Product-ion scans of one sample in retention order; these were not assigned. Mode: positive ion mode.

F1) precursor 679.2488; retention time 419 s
mass	Int.
222.142	1
243.104	2
290.143	1
335.208	1
337.103	51
338.104	10
339.092	1
364.999	2
365.028	1
365.135	100
366.038	1
366.069	1
366.140	21
367.137	4
494.353	1
677.253	1
677.480	79

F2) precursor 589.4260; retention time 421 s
mass	Int.
123.036	1
187.010	1
205.122	1
275.139	1
292.139	1
293.127	1
337.105	3
365.142	1
409.189	1
409.351	15
410.304	1
410.347	5
411.335	1
427.348	1
428.373	1
489.222	1
493.223	1
551.472	1
587.304	1
587.347	1
587.414	1
589.429	100

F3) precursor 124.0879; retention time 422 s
mass	Int.
124.007	13
124.052	19
124.091	100
124.152	5

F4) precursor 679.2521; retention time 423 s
mass	Int.
143.094	2
161.093	1
243.094	2
293.172	1
333.093	1
337.040	4
337.101	59
338.105	8
339.112	2
355.281	1
365.026	2
365.136	100
366.021	2
366.085	2
366.140	22
367.135	3
401.128	1
453.235	2
677.264	1
677.301	2
677.426	8
677.481	21

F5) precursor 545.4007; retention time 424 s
mass	Int.
117.089	1
153.080	1
175.129	2
186.105	1
189.165	2
233.083	5
233.152	1
260.177	1
264.734	1
293.212	1
337.108	18
374.227	1
385.228	1
389.254	2
471.195	1
489.312	1
501.395	1
505.348	1
525.388	1
542.434	2
543.414	1
545.397	100

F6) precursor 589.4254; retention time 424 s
mass	Int.
133.091	3
175.146	3
181.085	2
185.082	2
208.140	3
227.104	3
251.184	2
272.133	3
277.166	3
289.179	3
337.078	3
393.343	5
409.350	3
412.348	5
416.350	3
427.356	2
571.420	3
573.403	3
587.328	3
587.362	2
587.412	3
589.423	100

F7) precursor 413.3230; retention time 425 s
mass	Int.
113.056	2
147.118	1
159.116	2
161.127	2
171.100	2
173.135	2
197.131	2
198.146	1
219.220	1
237.151	3
267.237	2
269.208	2
297.221	1
311.320	2
383.368	2
393.358	2
395.264	2
395.290	2
395.338	2
411.258	2
411.361	10
413.321	100

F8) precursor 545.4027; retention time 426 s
mass	Int.
99.083	3
117.088	7
172.081	2
173.132	2
177.084	3
201.167	4
203.146	3
233.065	7
267.118	2
309.227	2
313.274	2
317.125	2
337.068	11
337.102	34
338.117	3
347.223	2
396.359	2
503.291	2
530.383	2
543.322	4
543.396	2
545.400	100

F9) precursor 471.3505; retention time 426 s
mass	Int.
95.084	26
97.065	25
125.056	40
139.117	30
143.073	31
177.157	29
178.134	32
188.092	27
189.104	31
212.117	29
239.176	27
242.214	26
251.162	27
261.111	81
409.318	34
411.358	32
453.241	30
453.332	100
454.335	51
468.356	26
469.281	37
469.316	41

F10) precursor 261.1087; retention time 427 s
mass	Int.
119.014	77
224.180	72
226.163	100
244.115	52

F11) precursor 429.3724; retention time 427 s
mass	Int.
97.086	8
105.068	8
107.084	9
127.076	6
133.081	9
153.128	7
160.122	7
175.146	8
179.058	7
217.161	8
225.069	12
228.158	9
253.198	8
273.103	8
281.143	6
342.304	6
353.297	8
383.349	11
393.351	9
411.357	17
427.341	100
429.378	15

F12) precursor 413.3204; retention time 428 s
mass	Int.
93.073	2
105.072	1
129.065	2
171.133	2
183.120	1
185.127	2
225.161	1
233.070	1
235.221	1
239.174	1
241.117	1
243.173	1
253.201	1
257.185	2
339.277	1
358.269	1
396.324	1
397.343	3
411.209	2
411.307	3
411.361	10
413.320	100

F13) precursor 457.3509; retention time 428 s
mass	Int.
84.091	3
97.065	3
141.171	3
143.107	3
155.045	3
163.112	5
169.105	4
201.121	3
215.174	4
233.201	4
245.207	4
269.222	4
325.286	13
327.133	3
367.261	4
370.303	3
437.328	4
455.224	3
455.279	3
455.328	10
455.351	13
457.351	100

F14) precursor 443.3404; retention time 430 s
mass	Int.
148.085	10
174.071	10
179.062	17
207.168	10
209.134	10
213.156	18
253.154	10
257.191	9
259.034	11
263.168	12
307.273	9
315.269	13
325.211	9
333.119	12
365.324	11
389.178	10
397.363	10
425.344	9
426.350	15
427.327	13
441.312	31
443.336	100

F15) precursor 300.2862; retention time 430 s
mass	Int.
97.096	4
121.102	4
137.071	6
139.149	5
142.125	3
168.175	3
197.105	4
212.205	3
212.222	3
247.246	3
255.236	5
255.267	3
257.258	4
258.134	3
265.227	4
266.207	2
273.276	3
282.262	3
284.275	3
300.285	100

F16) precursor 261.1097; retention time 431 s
mass	Int.
176.080	100
220.162	94

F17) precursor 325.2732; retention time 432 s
mass	Int.
83.920	9
95.053	13
105.071	10
127.097	14
185.147	16
207.006	18
233.233	10
235.202	14
249.252	19
266.240	13
308.262	13
309.274	15
323.187	10
325.270	100

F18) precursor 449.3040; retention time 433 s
mass	Int.
95.088	11
163.144	8
193.188	8
214.170	8
239.140	8
253.168	11
321.231	9
335.229	8
336.274	8
343.255	12
367.326	8
369.261	8
414.315	11
415.320	9
429.334	8
429.388	9
431.409	9
447.266	8
447.301	19
447.383	10
447.437	13
449.298	100

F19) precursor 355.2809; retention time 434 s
mass	Int.
99.045	7
117.066	10
131.083	5
132.101	11
159.066	6
173.124	9
175.083	5
217.208	4
221.195	5
222.056	10
237.026	6
249.176	5
264.205	5
308.295	5
309.325	7
317.218	6
331.190	7
331.272	11
331.308	10
353.184	7
353.255	12
355.278	100

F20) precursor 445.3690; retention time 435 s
mass	Int.
111.109	7
125.062	9
126.138	5
135.121	6
171.120	7
189.077	6
215.102	9
219.175	6
243.172	9
245.140	6
255.158	6
263.948	6
285.224	10
316.091	7
345.187	6
409.355	7
412.357	6
425.348	7
427.342	14
441.685	8
443.336	100
445.372	38

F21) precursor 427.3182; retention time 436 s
mass	Int.
95.080	55
107.086	64
123.087	64
147.120	71
151.115	49
162.130	54
175.110	71
175.149	54
179.137	47
183.142	47
189.132	47
215.142	66
279.224	61
309.270	72
329.240	52
365.083	50
365.292	56
381.320	55
393.320	52
409.359	77
411.360	100
425.302	95

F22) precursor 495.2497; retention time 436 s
mass	Int.
103.071	7
127.145	6
133.086	10
165.094	6
171.130	8
183.212	6
225.090	7
273.183	8
277.211	7
285.287	6
294.177	8
301.160	7
312.273	8
337.108	10
429.302	6
430.357	6
439.192	9
439.364	7
441.206	7
480.406	7
493.337	27
495.256	100

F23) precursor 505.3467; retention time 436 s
mass	Int.
115.079	5
163.147	8
177.096	4
325.291	5
327.237	4
343.239	4
349.247	6
405.165	5
420.810	6
428.342	5
449.341	5
449.392	6
466.328	6
486.326	6
490.340	5
502.270	6
502.322	12
502.378	28
503.250	7
503.289	5
503.368	21
505.343	100

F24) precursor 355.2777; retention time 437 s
mass	Int.
117.051	15
120.041	9
121.094	8
153.092	9
156.086	8
159.005	13
167.095	8
222.023	6
225.076	12
231.131	8
265.236	9
295.230	8
307.265	8
312.261	6
313.292	12
331.309	5
333.295	13
350.321	6
355.277	100

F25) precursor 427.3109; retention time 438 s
mass	Int.
127.076	58
159.099	87
173.099	52
177.156	49
203.122	61
217.157	67
238.164	57
251.171	51
253.247	53
298.275	53
299.259	75
340.265	51
340.296	58
348.208	52
371.231	59
381.295	94
383.320	56
409.354	100
410.312	59
425.231	50
425.282	50
425.319	55

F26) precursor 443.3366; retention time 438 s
mass	Int.
99.086	7
105.023	6
164.090	6
173.098	9
180.142	6
185.134	8
189.111	6
199.105	6
221.227	10
233.063	7
273.162	9
274.178	9
282.930	6
287.194	8
323.213	7
329.286	6
392.349	6
425.338	17
427.354	7
441.292	9
441.347	17
443.335	100

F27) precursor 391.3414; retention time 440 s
mass	Int.
89.056	37
97.106	27
99.118	19
103.115	14
133.090	24
134.091	33
177.110	30
195.089	19
195.124	100
232.127	25
233.072	40
279.130	40
285.269	9
297.120	24
301.296	12
321.109	23
331.343	16
389.219	13

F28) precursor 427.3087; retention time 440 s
mass	Int.
109.103	22
123.115	10
157.081	12
181.093	10
188.116	12
191.174	18
199.136	14
203.190	10
226.144	12
241.156	12
247.241	10
272.209	10
273.245	11
284.140	11
329.322	9
330.252	10
340.258	12
381.319	10
411.340	17
412.359	10
425.288	12
427.304	100

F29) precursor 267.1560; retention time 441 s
mass	Int.
107.044	12
161.057	11
187.117	12
249.140	16
267.155	100

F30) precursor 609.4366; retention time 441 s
mass	Int.
157.091	23
191.054	36
201.168	21
204.185	18
243.220	20
258.167	19
259.221	25
263.194	17
281.213	18
310.256	19
381.331	18
393.349	65
394.334	19
411.360	100
412.367	63
429.354	20
430.383	22
431.383	24
451.344	19
607.359	26
607.428	38
609.444	25

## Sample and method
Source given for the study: environmental samples
Acquired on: maXis
Study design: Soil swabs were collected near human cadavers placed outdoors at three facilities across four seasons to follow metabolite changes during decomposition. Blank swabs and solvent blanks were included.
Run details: treatment: cadaver decomposition; method: reverse phase C18, positive ESI, maXis II; setting: semi-arid steppe facility; material: soil swab near human cadaver
Title: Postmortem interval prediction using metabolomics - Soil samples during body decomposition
